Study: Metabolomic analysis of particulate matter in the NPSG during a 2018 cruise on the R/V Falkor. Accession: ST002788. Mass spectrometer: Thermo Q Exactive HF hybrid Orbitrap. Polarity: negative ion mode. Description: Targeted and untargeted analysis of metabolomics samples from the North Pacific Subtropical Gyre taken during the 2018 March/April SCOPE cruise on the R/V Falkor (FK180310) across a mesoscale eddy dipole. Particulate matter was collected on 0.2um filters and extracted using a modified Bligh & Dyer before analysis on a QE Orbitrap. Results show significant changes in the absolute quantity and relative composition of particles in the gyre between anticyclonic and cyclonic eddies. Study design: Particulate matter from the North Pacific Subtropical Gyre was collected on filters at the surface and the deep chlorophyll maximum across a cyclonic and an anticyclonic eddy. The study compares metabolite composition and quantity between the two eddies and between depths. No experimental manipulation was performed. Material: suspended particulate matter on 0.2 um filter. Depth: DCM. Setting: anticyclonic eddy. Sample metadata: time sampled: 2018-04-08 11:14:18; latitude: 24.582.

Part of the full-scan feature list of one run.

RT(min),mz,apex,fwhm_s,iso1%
3.02,363.166,1.5e5,53,-
3.02,119.034,1.5e5,16,-
3.02,111.044,1.1e5,21,-
3.03,93.045,1.9e5,18,-
3.03,278.133,1.7e5,23,-
3.03,105.935,1.1e5,7,-
3.03,167.070,8.4e4,18,-
3.05,60.870,6.1e5,13,-
3.05,60.957,3.3e5,21,-
3.05,293.161,9.8e4,13,-
3.06,123.901,2.0e5,31,-
3.06,560.876,2.0e5,33,-
3.06,200.173,1.2e5,14,-
3.08,137.035,3.6e5,23,-
3.08,301.166,1.7e5,13,-
3.08,301.130,1.6e5,31,-
3.08,133.991,1.4e5,10,-
3.09,196.910,4.8e5,13,-
3.09,124.998,1.5e5,5,-
3.09,89.023,1.2e5,5,-
3.09,203.056,1.0e5,5,-
3.11,126.904,2.3e5,11,-
3.11,198.923,1.5e5,18,-
3.11,261.135,1.4e5,30,-
3.12,114.935,6.5e5,4,-
3.12,61.005,1.4e5,11,-
3.12,393.213,1.2e5,7,-
3.12,172.976,1.1e5,21,-
3.12,287.150,9.9e4,11,-
3.14,172.957,4.7e5,168,-
3.14,134.960,1.1e5,34,-
3.14,157.015,1.0e5,6,-
3.15,65.013,2.7e5,11,-
3.15,249.098,1.8e5,83,-
3.15,103.039,1.5e5,87,-
3.15,96.056,1.3e5,16,-
3.15,331.140,1.3e5,20,-
3.17,105.045,3.1e5,6,-
3.17,169.086,1.2e5,16,-
3.17,111.019,1.0e5,11,-
3.18,132.056,6.7e5,5,-
3.18,171.067,2.8e5,5,-
3.18,133.051,1.7e5,17,-
3.20,155.071,2.6e5,44,-
3.20,122.060,9.2e4,10,-
3.21,60.870,5.4e5,11,-
3.21,365.182,9.5e4,9,-
3.23,345.156,1.3e5,25,-
3.23,349.187,1.2e5,9,-
3.23,301.166,1.1e5,9,-
3.23,290.133,1.1e5,31,-
3.23,121.065,7.6e4,9,-
3.24,95.979,4.6e5,261,-
3.26,61.009,2.0e5,26,-
3.26,60.979,2.0e5,14,-
3.26,238.949,9.6e4,19,-
3.29,107.024,1.5e5,22,-
3.29,225.113,1.0e5,5,-
3.31,82.029,4.3e5,4,-
3.31,93.008,9.7e4,7,-
3.32,60.967,5.7e5,20,-
3.32,60.974,1.6e5,17,-
3.34,261.098,1.8e5,39,-
3.34,389.182,1.1e5,11,-
3.34,205.108,9.8e4,6,-
3.34,169.086,9.1e4,9,-
3.35,169.069,1.3e5,20,-
3.35,60.978,1.2e5,12,-
3.35,214.080,9.3e4,12,-
3.35,359.172,8.4e4,7,-
3.37,194.076,2.5e5,22,-
3.37,61.036,2.3e5,29,-
3.37,247.082,1.2e5,13,-
3.37,125.035,1.2e5,26,-
3.37,60.974,1.2e5,7,-
3.38,373.187,1.5e5,58,-
3.40,126.904,1.1e5,8,-
3.40,260.122,1.1e5,8,-
3.40,117.055,1.1e5,17,-
3.41,61.027,2.8e5,22,-
3.41,301.130,1.6e5,36,-
3.41,148.924,1.3e5,15,-
3.41,215.165,1.2e5,62,-
3.41,127.075,7.7e4,6,-
3.43,114.935,6.2e5,18,-
3.43,78.918,1.6e5,15,-
3.43,89.023,1.1e5,17,-
3.44,319.140,1.3e5,4,-
3.44,134.960,1.3e5,8,-
3.44,157.086,1.1e5,8,-
3.44,215.074,8.8e4,14,-
3.46,138.066,2.0e5,18,-
3.46,110.035,1.7e5,23,-
3.46,124.051,1.7e5,27,-
3.46,122.035,1.5e5,10,-
3.46,162.066,1.4e5,16,-
3.46,83.049,1.3e5,11,-
3.47,60.983,6.6e5,8,-
3.47,60.957,2.7e5,39,-
3.47,60.016,1.1e5,11,-
3.47,199.133,1.0e5,9,-
3.49,60.870,6.3e5,8,-
3.49,299.114,8.3e4,8,-
3.49,172.976,8.3e4,14,-
3.49,121.039,7.8e4,7,-
3.50,99.019,1.2e5,10,-
3.52,65.013,3.6e5,10,-
3.52,186.078,1.7e5,16,-
3.53,133.051,1.8e5,21,-
3.53,198.078,1.7e5,12,-
3.53,124.998,1.2e5,20,-
3.55,61.002,6.5e5,6,-
3.55,61.017,5.9e5,8,-
3.55,560.876,1.7e5,13,-
3.55,349.187,1.3e5,22,-
3.56,134.046,4.8e5,29,-
3.56,227.356,2.2e5,31,-
3.56,186.006,1.9e5,12,-
3.56,84.008,1.5e5,47,-
3.56,301.166,1.4e5,16,-
3.56,260.122,1.1e5,8,-
3.58,329.161,1.5e5,41,-
3.58,405.213,1.4e5,30,-
3.58,123.044,1.3e5,21,-
3.58,325.185,1.1e5,10,-
3.60,60.870,5.4e5,6,-
3.60,311.169,1.4e5,15,-
3.60,146.024,8.7e4,6,-
3.63,61.027,3.1e5,41,-
3.63,299.150,1.4e5,10,-
3.64,239.140,1.4e5,44,-
3.64,225.113,1.0e5,13,-
3.66,293.125,1.0e5,15,-
3.66,247.082,8.7e4,5,-
3.67,101.034,1.4e5,12,-
3.67,359.172,1.2e5,10,-
3.67,78.918,9.3e4,13,-
3.69,110.975,2.9e5,14,-
3.69,157.015,1.1e5,14,-
3.69,393.214,9.3e4,9,-
3.70,111.019,1.9e5,14,-
3.70,97.040,1.9e5,9,-
3.70,75.008,1.4e5,13,-
3.70,261.135,1.3e5,45,-
3.70,99.019,1.3e5,5,-
3.72,153.091,8.4e4,5,-
3.73,560.876,1.9e5,31,-
3.73,61.009,1.8e5,45,-
3.75,137.035,1.1e5,7,-
3.75,172.976,9.9e4,6,-
3.75,189.113,9.2e4,21,-
3.76,105.045,3.9e5,5,-
3.76,123.055,3.8e5,11,-
3.76,118.040,3.2e5,5,-
3.76,144.056,1.4e5,14,-
3.76,119.034,1.4e5,54,-
3.76,93.008,1.1e5,7,-
3.78,120.056,3.6e5,22,-
3.78,154.947,2.1e5,31,-
3.79,82.029,3.0e5,7,-
3.79,95.024,1.6e5,9,-
3.79,134.071,1.2e5,7,-
3.79,260.122,1.1e5,14,-
3.81,217.072,1.9e5,85,-
3.81,290.133,1.0e5,4,-
3.81,205.160,1.0e5,15,-
3.81,131.070,8.7e4,6,-
3.82,134.960,1.4e5,14,-
3.82,60.979,1.2e5,19,-
3.84,84.950,2.1e5,8,-
3.84,245.139,1.7e5,115,-
3.84,278.133,1.6e5,15,-
3.84,285.135,1.2e5,8,-
3.84,389.182,1.1e5,17,-
3.85,60.870,5.4e5,5,-
3.85,82.953,4.6e5,11,-
3.85,246.930,1.3e5,7,-
3.87,215.129,1.0e5,5,-
3.88,229.144,1.7e5,39,-
3.88,157.015,9.3e4,8,-
3.88,185.118,8.9e4,26,-
3.88,238.949,7.6e4,7,-
3.90,129.055,5.1e5,189,-
3.90,199.097,1.5e5,14,-
3.90,319.140,1.2e5,33,-
3.90,109.941,8.7e4,11,-
3.91,61.017,2.6e5,9,-
3.91,61.036,2.6e5,41,-
3.91,89.023,1.3e5,27,-
3.91,122.966,1.2e5,23,-
3.91,137.044,9.3e4,6,-
3.93,203.056,1.2e5,19,-
3.93,227.201,1.2e5,14,-
3.94,115.039,2.0e5,82,-
3.96,93.000,2.9e5,14,-
3.99,114.935,5.9e5,17,-
3.99,60.870,5.2e5,5,-
3.99,200.173,1.3e5,8,-
4.01,172.976,8.3e4,8,-
4.02,61.002,2.8e5,8,-
